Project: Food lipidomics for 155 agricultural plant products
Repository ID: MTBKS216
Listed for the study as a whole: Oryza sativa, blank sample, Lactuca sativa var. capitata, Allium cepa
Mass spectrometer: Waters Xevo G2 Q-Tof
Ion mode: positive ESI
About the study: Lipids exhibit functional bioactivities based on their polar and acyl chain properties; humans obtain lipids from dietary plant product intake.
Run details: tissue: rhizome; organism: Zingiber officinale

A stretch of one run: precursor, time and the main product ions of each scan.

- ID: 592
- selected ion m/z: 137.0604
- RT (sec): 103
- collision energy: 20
#m/z|intensité
122.036|10000

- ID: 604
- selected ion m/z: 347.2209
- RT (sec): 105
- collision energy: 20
#m/z|intensité
117.034|1091
117.072|463
122.041|311
137.061|10000
138.062|1366
145.031|1686
145.070|239
149.060|293
155.146|322
177.055|2937
178.054|290
179.072|251

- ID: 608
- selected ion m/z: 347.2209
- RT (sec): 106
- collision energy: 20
#m/z|intensité
117.034|1273
117.049|215
122.031|447
122.039|451
137.019|204
137.062|10000
137.131|589
138.062|582
145.029|2839
146.033|394
155.144|356
161.062|582
177.054|4800
178.065|342
179.067|342

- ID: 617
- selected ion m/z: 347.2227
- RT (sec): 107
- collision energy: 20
#m/z|intensité
107.046|200
117.034|898
118.034|257
122.038|966
134.042|445
137.041|1783
137.059|10000
137.066|5366
138.053|1020
138.067|1233
145.031|3931
145.063|490
146.025|788
149.056|997
155.139|312
156.149|343
177.056|4990
177.094|641
178.066|294
179.829|801

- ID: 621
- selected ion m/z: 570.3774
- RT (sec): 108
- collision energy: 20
#m/z|intensité
126.128|408
137.059|10000
138.064|627
140.144|2378
141.145|306
177.097|251
276.197|5444
277.201|726
456.267|225
470.280|339
470.305|242
552.364|201
570.380|2063

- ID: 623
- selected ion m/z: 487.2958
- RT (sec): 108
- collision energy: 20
#m/z|intensité
119.083|1438
130.064|2238
137.060|3640
138.062|10000
146.053|1459
146.061|2068
169.077|1393
177.093|5952
188.071|5098
196.166|2291
221.113|4097
223.126|1730
263.046|8003
263.063|1636
267.105|2539
319.095|1257
319.118|5298
320.104|3279
375.161|5054
375.188|3054
441.292|3689
487.291|6738

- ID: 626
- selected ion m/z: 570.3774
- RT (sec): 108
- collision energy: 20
#m/z|intensité
137.061|10000
138.064|241
140.143|1896
141.146|239
276.195|5908
277.200|1089
470.274|389
470.293|320
570.371|2056

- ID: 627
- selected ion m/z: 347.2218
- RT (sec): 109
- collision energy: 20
#m/z|intensité
105.042|221
107.089|270
117.034|945
118.039|240
122.031|518
122.038|773
137.060|10000
138.061|939
145.029|2849
146.036|226
147.042|251
149.065|297
155.148|296
177.057|2773
178.057|296
179.074|604
192.116|210
329.223|233

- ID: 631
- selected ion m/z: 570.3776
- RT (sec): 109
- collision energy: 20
#m/z|intensité
126.129|471
137.062|10000
138.060|529
138.075|284
140.145|2905
163.076|271
276.197|7178
277.203|1140
470.281|211
470.304|453
552.371|273
570.378|3245

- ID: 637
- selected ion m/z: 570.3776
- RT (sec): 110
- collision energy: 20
#m/z|intensité
126.122|428
126.130|285
137.061|10000
138.057|207
138.065|1094
140.145|3101
141.133|290
177.094|447
178.086|555
276.158|229
276.196|7080
277.195|773
294.197|224
470.291|674
570.378|3333

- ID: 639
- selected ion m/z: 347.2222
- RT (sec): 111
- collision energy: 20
#m/z|intensité
117.032|319
117.037|922
122.035|1227
133.071|246
137.061|10000
138.053|279
138.064|670
145.030|3811
155.144|508
177.049|936
177.056|2681
177.099|481
178.064|213
179.065|444

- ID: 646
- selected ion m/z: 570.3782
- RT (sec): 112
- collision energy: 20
#m/z|intensité
122.038|208
126.138|214
137.062|8730
138.064|623
140.090|201
140.141|1893
141.143|277
143.044|201
150.137|277
177.052|228
261.181|277
276.198|10000
277.198|1565
278.212|318
282.240|768
306.225|297
318.206|463
452.292|339
453.284|367
455.271|249
470.291|847
552.367|470

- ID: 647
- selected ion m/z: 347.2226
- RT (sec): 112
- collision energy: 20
#m/z|intensité
117.038|1849
118.036|580
122.037|798
124.079|562
125.083|253
133.068|246
134.037|323
137.062|10000
138.063|1248
145.029|4365
149.064|495
151.089|319
155.145|453
177.055|3127
177.094|703
178.059|300

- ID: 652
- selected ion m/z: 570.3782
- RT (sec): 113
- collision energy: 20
#m/z|intensité
119.083|380
137.061|10000
137.068|2590
138.061|1257
138.067|564
140.145|3130
141.123|556
149.096|293
163.079|585
177.049|336
177.058|351
189.171|322
203.181|293
271.161|307
276.198|6113
277.207|1829
295.221|483
318.217|1272
452.268|322
456.275|351
552.376|395
570.385|2238

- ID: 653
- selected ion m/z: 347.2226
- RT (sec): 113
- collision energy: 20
#m/z|intensité
103.056|547
117.029|493
117.037|627
122.037|685
124.075|483
137.059|10000
138.062|835
145.031|2739
150.055|1331
151.071|420
177.054|2664
177.092|363

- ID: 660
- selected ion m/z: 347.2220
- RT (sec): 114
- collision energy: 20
#m/z|intensité
107.050|302
107.085|710
117.030|701
117.038|934
118.039|374
122.038|378
124.074|217
124.081|385
134.033|455
137.060|10000
138.069|944
145.030|3225
146.029|262
149.057|301
151.074|1354
155.140|357
164.096|312
177.055|4285
177.089|564
178.060|602
179.067|557

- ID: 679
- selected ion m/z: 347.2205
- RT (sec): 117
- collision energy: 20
#m/z|intensité
117.036|848
122.036|734
137.061|10000
138.063|1316
145.028|4087
146.030|396
149.056|210
156.151|210
177.057|2988
178.057|327
178.067|236
179.062|443
179.075|335

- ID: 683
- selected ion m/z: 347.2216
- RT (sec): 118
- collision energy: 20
#m/z|intensité
117.034|1575
122.039|318
131.052|258
137.061|10000
138.067|780
145.026|1432
145.035|2485
149.058|437
151.070|212
155.118|286
176.994|421
177.050|1571
177.058|3245
177.091|407
177.103|313
179.076|218

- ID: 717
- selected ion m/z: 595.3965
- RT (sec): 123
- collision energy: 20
#m/z|intensité
123.116|440
135.084|669
137.038|475
137.062|10000
138.068|397
141.131|1190
149.134|334
163.080|806
173.099|1593
177.094|845
179.066|4507
180.071|546
221.190|361
229.199|503
255.216|709
259.170|370
273.222|2275
274.222|418
277.188|934
283.207|2091
301.221|2698
416.254|418

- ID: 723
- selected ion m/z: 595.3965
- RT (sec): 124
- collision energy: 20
#m/z|intensité
115.040|843
119.089|547
123.119|432
137.060|10000
138.064|1366
141.129|1776
147.082|467
149.139|451
163.074|636
177.086|1548
179.070|3679
180.073|880
207.168|505
273.220|2258
274.233|451
277.168|531
277.181|1076
278.184|743
283.205|2001
301.216|2620
391.238|1124
481.313|436

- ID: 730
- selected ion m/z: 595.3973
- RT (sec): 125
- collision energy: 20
#m/z|intensité
123.113|632
123.119|797
137.061|10000
138.063|908
141.121|621
141.132|906
143.085|607
147.085|696
177.095|2062
179.071|3127
180.182|590
193.166|645
255.208|661
259.168|755
273.220|2434
274.231|931
277.175|1018
283.205|2159
301.217|1929
319.222|590
473.208|1625
577.397|704

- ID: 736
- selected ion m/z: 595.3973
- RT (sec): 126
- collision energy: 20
#m/z|intensité
123.120|727
137.060|10000
138.059|558
138.068|525
140.146|435
141.135|451
163.073|473
177.096|3157
178.089|405
179.070|4038
179.183|617
189.165|479
193.150|799
217.198|401
231.169|696
255.212|859
273.221|2930
277.179|884
278.182|405
283.195|1038
283.209|719
301.218|1395

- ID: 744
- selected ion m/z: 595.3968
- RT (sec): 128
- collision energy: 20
#m/z|intensité
137.061|10000
147.071|1120
147.124|336
163.077|470
169.100|288
177.089|420
179.068|769
179.077|689
187.113|307
187.150|333
199.147|312
215.143|322
229.200|329
255.200|1017
255.212|372
273.221|1433
276.198|718
277.174|399
283.207|1339
301.216|1026
304.231|853
319.228|293

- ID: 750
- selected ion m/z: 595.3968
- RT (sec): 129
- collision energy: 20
#m/z|intensité
109.100|441
123.115|747
135.079|546
137.061|10000
140.144|495
141.128|1577
149.131|849
155.078|495
159.113|479
168.170|453
177.092|1791
179.069|3303
180.070|936
273.191|639
273.227|2408
276.201|529
277.181|814
283.205|778
283.218|453
284.218|558
301.210|1975
302.220|697

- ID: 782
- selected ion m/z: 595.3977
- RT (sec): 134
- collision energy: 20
#m/z|intensité
132.079|1776
133.103|748
137.059|10000
138.065|1462
141.130|3015
149.135|587
160.124|867
163.079|861
177.089|1196
179.070|4429
180.080|837
216.182|629
255.204|811
255.217|945
273.225|3042
277.179|1686
283.197|2532
283.209|1653
301.216|2084
301.230|709
319.231|991
353.215|1735

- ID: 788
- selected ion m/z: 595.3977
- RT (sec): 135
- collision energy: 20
#m/z|intensité
109.105|637
137.061|10000
138.070|497
141.126|1824
147.110|862
163.074|425
177.086|653
177.097|1210
179.070|2352
179.079|674
183.120|425
255.215|916
256.219|479
273.209|654
273.222|1649
274.217|613
277.170|981
277.186|542
283.206|2386
301.217|1967
458.352|437
577.389|1122

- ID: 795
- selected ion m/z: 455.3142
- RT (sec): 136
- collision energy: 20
#m/z|intensité
107.087|927
109.104|272
119.092|289
127.111|203
131.044|227
133.095|220
135.118|458
137.059|10000
138.052|458
138.065|479
178.062|231
201.086|253
256.217|214
259.244|313
277.256|265
303.198|203
304.214|334
320.184|338

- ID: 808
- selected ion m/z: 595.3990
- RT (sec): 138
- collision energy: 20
#m/z|intensité
137.061|10000
141.124|819
147.086|504
148.077|901
148.113|905
177.089|2207
179.059|621
179.074|1294
180.070|527
216.192|368
255.219|440
256.203|1063
273.224|626
276.201|529
277.169|337
283.201|519
283.216|780
284.204|547
301.221|671
304.216|351
304.233|579
470.284|536

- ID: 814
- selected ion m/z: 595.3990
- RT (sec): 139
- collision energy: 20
#m/z|intensité
109.105|579
135.112|573
136.122|857
137.060|10000
137.134|2288
138.064|761
141.126|1400
142.121|1014
149.129|1288
157.070|938
177.090|2046
179.057|961
179.071|4009
203.105|634
255.212|684
273.231|960
276.189|554
276.202|587
283.212|1914
301.190|627
301.214|1692
319.236|546

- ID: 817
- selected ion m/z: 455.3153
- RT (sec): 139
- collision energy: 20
#m/z|intensité
105.069|266
107.087|716
109.099|561
109.104|336
127.106|328
127.116|313
133.109|349
135.115|1006
135.123|273
136.125|489
137.033|227
137.061|10000
138.066|939
165.094|227
193.156|255
259.247|308
319.267|365
329.208|376
399.258|216

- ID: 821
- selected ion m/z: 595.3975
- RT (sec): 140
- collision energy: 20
#m/z|intensité
137.061|10000
138.067|465
140.142|2164
141.123|566
141.131|1099
145.101|782
163.160|486
168.142|526
177.092|1266
179.062|734
179.071|2416
199.102|1349
241.183|472
255.213|743
256.207|465
273.223|2433
277.180|1038
283.209|1423
301.207|1083
301.222|1573
302.216|1103
319.235|587

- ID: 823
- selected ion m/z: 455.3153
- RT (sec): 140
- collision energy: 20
#m/z|intensité
107.085|458
109.103|370
111.117|690
127.115|267
135.119|432
137.060|10000
138.065|550
179.067|206
259.252|242
315.215|298

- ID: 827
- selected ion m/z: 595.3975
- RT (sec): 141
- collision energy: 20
#m/z|intensité
107.046|504
137.061|10000
138.058|923
138.068|976
141.131|1487
147.072|917
147.117|793
149.130|807
161.137|476
163.142|573
177.096|1288
179.067|4104
179.081|545
217.196|436
255.214|1014
273.219|2299
273.230|858
277.175|1028
278.190|993
283.207|648
284.212|462
301.222|476

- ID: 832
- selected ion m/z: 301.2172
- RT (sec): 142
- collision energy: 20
#m/z|intensité
105.064|7090
107.085|5273
108.093|7544
109.105|9639
119.087|7817
121.065|4456
131.087|8271
135.077|4363
137.131|9180
145.100|8184
147.086|5054
150.130|4727
151.078|5093
155.088|5093
157.104|10000
161.131|3999
166.076|4910
185.139|6001
201.161|4456
212.144|5547
215.189|4182
283.211|6548

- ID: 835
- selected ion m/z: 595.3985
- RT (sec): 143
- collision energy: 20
#m/z|intensité
137.060|10000
138.061|2401
141.127|2445
149.129|478
157.105|442
163.150|404
177.095|1760
179.065|1250
179.076|1207
186.137|579
217.196|610
255.147|554
255.211|361
259.175|560
273.220|2214
277.166|402
277.180|575
278.195|666
283.202|1239
284.202|392
301.225|1194
302.218|392

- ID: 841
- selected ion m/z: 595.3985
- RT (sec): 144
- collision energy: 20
#m/z|intensité
119.088|545
123.115|455
137.061|10000
138.064|872
141.123|649
141.132|410
159.084|391
177.093|1044
179.062|853
179.074|2181
233.189|488
255.208|609
273.230|802
277.173|605
277.187|884
283.211|1218
284.208|602
285.220|764
301.210|847
301.230|428
450.315|552
477.321|410

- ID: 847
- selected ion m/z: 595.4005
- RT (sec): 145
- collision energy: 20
#m/z|intensité
137.039|981
137.061|10000
137.069|2098
141.131|1592
147.091|796
177.097|1576
179.073|5435
197.130|867
207.177|1434
232.153|1175
232.172|1859
255.215|2620
256.219|833
273.210|1323
273.226|8154
277.180|814
277.195|848
283.206|2693
284.210|649
301.217|1820
319.208|1564
431.262|953

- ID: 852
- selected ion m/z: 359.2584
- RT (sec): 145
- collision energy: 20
#m/z|intensité
105.072|2390
109.096|1750
109.105|9517
118.076|2146
131.092|2683
137.061|3660
137.132|1708
143.087|2488
145.063|3901
145.107|2781
147.067|10000
155.080|1561
167.089|2683
171.119|2390
173.135|2585
179.179|1415
187.127|1464
191.110|1902
273.231|2113
282.062|1415
283.202|3025
283.221|2097

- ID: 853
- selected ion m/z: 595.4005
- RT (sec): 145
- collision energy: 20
#m/z|intensité
109.104|1284
123.123|1052
131.084|1807
137.063|10000
137.080|1384
141.119|1149
141.128|2349
149.132|942
150.138|1626
161.131|1017
177.095|1042
179.070|6904
180.127|1351
189.135|1126
207.177|901
255.213|1516
273.216|2561
283.193|880
283.213|1532
301.213|2002
301.232|1215
529.368|3110

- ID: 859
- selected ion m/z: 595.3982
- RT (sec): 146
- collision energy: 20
#m/z|intensité
107.089|463
109.099|365
123.117|425
137.061|10000
138.061|888
141.129|1376
145.069|430
161.131|419
173.141|510
177.092|2827
179.071|2754
180.075|616
255.209|410
273.208|423
273.224|1531
274.228|638
277.179|1824
283.200|703
283.216|939
301.191|1632
301.216|971
319.223|500

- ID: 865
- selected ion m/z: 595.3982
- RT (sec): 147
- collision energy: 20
#m/z|intensité
131.091|683
134.109|453
137.061|10000
141.127|615
141.135|623
147.081|438
163.074|391
177.096|511
179.074|3120
180.066|589
180.080|516
217.194|1517
255.213|636
273.221|2581
274.230|542
277.171|714
283.208|1642
295.160|939
301.196|1973
301.224|2695
349.195|453
383.207|407

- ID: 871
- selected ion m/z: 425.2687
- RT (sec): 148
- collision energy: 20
#m/z|intensité
107.086|1826
117.035|956
121.098|2061
131.084|1072
135.116|3857
137.058|10000
138.067|1072
145.031|3174
159.120|1105
177.051|2874
195.137|1744
207.086|1423
207.105|860
207.136|1348
219.134|903
257.187|1614
276.206|854
289.221|1030
292.142|1370
309.197|807
372.225|1208
410.366|924

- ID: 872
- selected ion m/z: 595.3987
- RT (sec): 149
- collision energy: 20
#m/z|intensité
123.110|922
123.120|664
137.034|541
137.061|10000
138.062|1996
141.122|720
141.131|1149
147.080|760
159.077|2585
161.129|558
177.091|1567
179.070|4546
180.081|562
217.197|1042
255.210|1257
259.166|816
273.221|4048
277.178|1410
283.205|2388
301.202|775
301.221|2886
374.363|541

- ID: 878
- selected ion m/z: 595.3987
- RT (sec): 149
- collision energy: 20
#m/z|intensité
137.061|10000
138.062|1028
141.129|1786
147.082|591
149.133|402
161.136|396
177.091|1088
179.070|3687
215.183|355
217.197|337
255.219|664
259.167|523
273.220|2356
274.224|345
277.177|552
277.187|354
283.209|2466
284.209|547
301.214|1885
302.224|341
319.222|411
419.258|337

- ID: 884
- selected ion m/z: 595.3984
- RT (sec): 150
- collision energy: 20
#m/z|intensité
123.114|586
123.122|480
137.061|10000
137.133|493
138.065|515
141.129|2174
147.084|388
149.135|914
163.152|312
177.091|2310
179.070|3623
180.075|303
217.199|530
255.199|589
273.218|2471
273.232|682
274.226|846
277.180|1499
283.189|376
283.209|1749
301.213|1991
319.229|468

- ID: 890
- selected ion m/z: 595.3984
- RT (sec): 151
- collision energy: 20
#m/z|intensité
109.103|490
121.061|350
137.060|10000
138.068|594
141.127|2021
149.132|509
173.108|337
177.092|1846
179.072|3486
179.180|363
180.076|572
215.189|648
255.214|439
273.221|2854
274.217|415
277.166|362
277.181|1143
283.207|1365
284.213|400
301.219|2388
302.218|421
319.222|335

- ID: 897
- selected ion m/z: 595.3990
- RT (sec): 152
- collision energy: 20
#m/z|intensité
109.103|1084
121.060|751
137.060|10000
138.057|699
141.130|2129
173.135|836
177.083|1065
177.092|940
179.070|3643
255.209|850
273.208|655
273.223|2277
274.215|1323
274.230|1237
277.188|881
283.208|3140
301.211|768
301.225|1248
302.224|953
305.117|836
319.220|666
392.251|1155

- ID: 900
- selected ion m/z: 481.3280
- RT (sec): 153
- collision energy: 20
#m/z|intensité
108.088|1556
117.066|1286
121.065|1319
125.053|1494
125.059|2037
129.070|1556
135.117|4650
137.054|5833
137.062|10000
138.066|2300
151.094|2503
174.099|1218
176.107|1184
187.107|1590
189.125|2098
205.198|1218
225.102|1794
241.095|1658
263.197|1252
287.237|1319
310.175|1387
481.322|1522

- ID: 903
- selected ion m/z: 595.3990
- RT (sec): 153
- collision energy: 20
#m/z|intensité
109.099|788
123.115|3018
136.085|807
136.119|1230
137.058|10000
138.062|1096
141.120|1499
141.129|884
141.137|1077
151.074|3306
163.139|1846
179.062|1969
179.072|1857
201.120|1327
205.132|1096
215.136|1384
227.175|1980
261.182|826
273.217|2461
283.201|1982
301.220|1327
319.236|788

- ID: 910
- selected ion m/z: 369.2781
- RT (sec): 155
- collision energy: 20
#m/z|intensité
109.101|301
121.063|10000
122.070|1370
147.051|254
147.074|389
208.083|218
215.100|295
228.049|248
240.158|236

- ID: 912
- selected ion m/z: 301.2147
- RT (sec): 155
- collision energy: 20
#m/z|intensité
107.079|10000
107.084|3594
109.085|1830
109.106|2615
116.067|1503
117.073|2942
119.086|5229
121.108|1699
131.043|1569
131.081|3071
138.133|2810
145.102|2288
155.060|1633
158.105|1503
162.069|6338
177.095|7124
180.076|1699
181.080|1633
199.146|2484
201.132|2157
231.141|1633
283.201|2942

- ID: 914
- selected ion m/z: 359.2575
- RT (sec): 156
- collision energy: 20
#m/z|intensité
109.101|3049
109.110|4512
123.117|2874
123.124|6250
131.095|3416
143.092|2683
145.069|2439
145.097|2195
161.137|2927
163.114|2439
171.079|5122
177.083|2195
177.097|2439
183.122|3416
183.184|2561
187.134|2439
201.093|2195
227.147|2439
269.147|2683
273.223|10000
301.215|3779

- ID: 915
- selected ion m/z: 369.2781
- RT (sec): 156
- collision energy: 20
#m/z|intensité
121.066|10000
121.135|382
122.068|510
130.064|220
131.048|324
135.118|382
137.057|938
137.069|382
147.043|394
147.082|452
147.118|359
152.073|753
161.092|324
171.071|232
190.128|243
190.778|475
199.982|278
250.965|486
268.010|208
337.240|243

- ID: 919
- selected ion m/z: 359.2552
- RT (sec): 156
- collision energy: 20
#m/z|intensité
109.102|4644
119.088|3394
120.147|4465
121.068|6431
135.087|7500
145.070|6963
145.083|5181
145.099|7856
147.083|3572
155.080|6963
156.093|3572
160.083|5181
169.107|5356
171.082|3394
177.049|3394
177.092|7856
177.111|4822
180.184|3572
183.180|3394
186.173|6250
210.195|10000
319.224|3572

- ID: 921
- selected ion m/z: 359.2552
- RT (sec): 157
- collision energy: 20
#m/z|intensité
109.100|6865
110.108|3613
111.104|2529
115.053|2651
117.069|5664
133.069|2529
133.105|10000
137.060|2651
145.066|8794
159.118|5903
164.148|4338
173.141|3735
177.086|4819
177.101|5664
183.172|7710
184.176|5903
187.224|2289
213.044|3013
213.163|2169
283.198|3977
283.229|3374
327.261|3252

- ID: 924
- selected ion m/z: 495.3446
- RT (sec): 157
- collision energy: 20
#m/z|intensité
105.066|470
107.083|590
109.104|814
119.085|414
133.100|628
137.060|10000
138.064|513
138.105|552
147.123|415
163.026|284
163.079|251
165.134|235
177.150|235
191.134|617
193.124|273
203.183|344
209.173|704
233.162|349
265.982|268
303.252|246
308.068|339
495.341|355

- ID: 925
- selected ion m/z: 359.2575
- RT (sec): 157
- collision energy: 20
#m/z|intensité
107.090|2034
109.103|3728
115.057|1780
121.069|10000
124.123|2288
136.117|1526
145.027|1610
145.052|3813
145.067|3813
159.122|4575
170.088|2288
177.059|3389
177.089|2034
177.101|3389
178.101|2156
189.091|2034
189.162|1780
197.237|1949
233.191|3899
283.217|2795
301.221|2119
335.274|3220

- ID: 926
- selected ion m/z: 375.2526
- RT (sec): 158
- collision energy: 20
#m/z|intensité
105.034|753
106.043|481
107.051|897
109.104|1042
117.034|1058
117.075|401
134.044|769
137.057|9116
138.059|1074
143.040|401
145.029|10000
145.820|625
156.072|561
159.048|433
177.056|7354
178.063|1779
179.067|1362
187.030|449
193.081|1025
203.068|721
207.138|817
212.121|401

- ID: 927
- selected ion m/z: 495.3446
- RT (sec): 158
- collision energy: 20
#m/z|intensité
105.071|613
109.102|333
119.087|476
123.120|387
135.119|643
137.061|10000
138.069|1215
147.113|538
147.121|663
161.140|369
176.153|363
177.099|393
178.056|518
196.085|565
203.173|987
203.185|415
213.099|381
219.112|434
235.170|351
287.139|500
287.162|375
495.349|809

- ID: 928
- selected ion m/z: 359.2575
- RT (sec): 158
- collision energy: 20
#m/z|intensité
122.104|3113
131.084|2549
133.101|4104
137.063|2832
145.071|2549
147.079|2971
148.058|4246
159.085|3538
163.147|3254
175.061|2690
175.111|2832
177.089|5288
177.098|10000
178.093|2832
183.119|2832
183.179|5801
184.151|2832
187.110|4104
187.139|2832
191.113|2832
239.169|6367
301.251|3538

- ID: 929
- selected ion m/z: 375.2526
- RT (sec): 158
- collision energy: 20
#m/z|intensité
109.063|609
117.030|350
117.041|1334
122.035|635
123.119|350
131.085|660
137.060|7852
138.063|1127
145.018|865
145.030|5107
146.032|739
149.063|1036
157.098|557
171.044|337
175.068|881
177.057|10000
178.061|972
179.072|855
191.080|544
203.064|739
295.128|402
339.241|363

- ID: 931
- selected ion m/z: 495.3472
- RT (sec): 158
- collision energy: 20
#m/z|intensité
100.049|238
107.086|215
109.101|321
109.112|276
111.118|238
119.079|793
124.111|994
133.067|264
133.101|464
137.061|10000
138.064|690
145.040|347
151.084|536
169.102|212
177.054|380
193.163|208
195.137|200
227.110|378
257.159|200
339.210|249
353.191|223
495.354|246

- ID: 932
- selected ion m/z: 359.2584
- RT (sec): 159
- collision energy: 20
#m/z|intensité
107.084|2235
109.100|7930
110.107|1059
117.068|3059
133.098|1059
135.079|1177
137.065|1530
137.091|1530
137.138|1588
149.134|1588
175.151|1177
177.089|2588
179.098|1177
181.088|10000
183.169|2412
189.089|1235
273.234|1471
285.166|1353
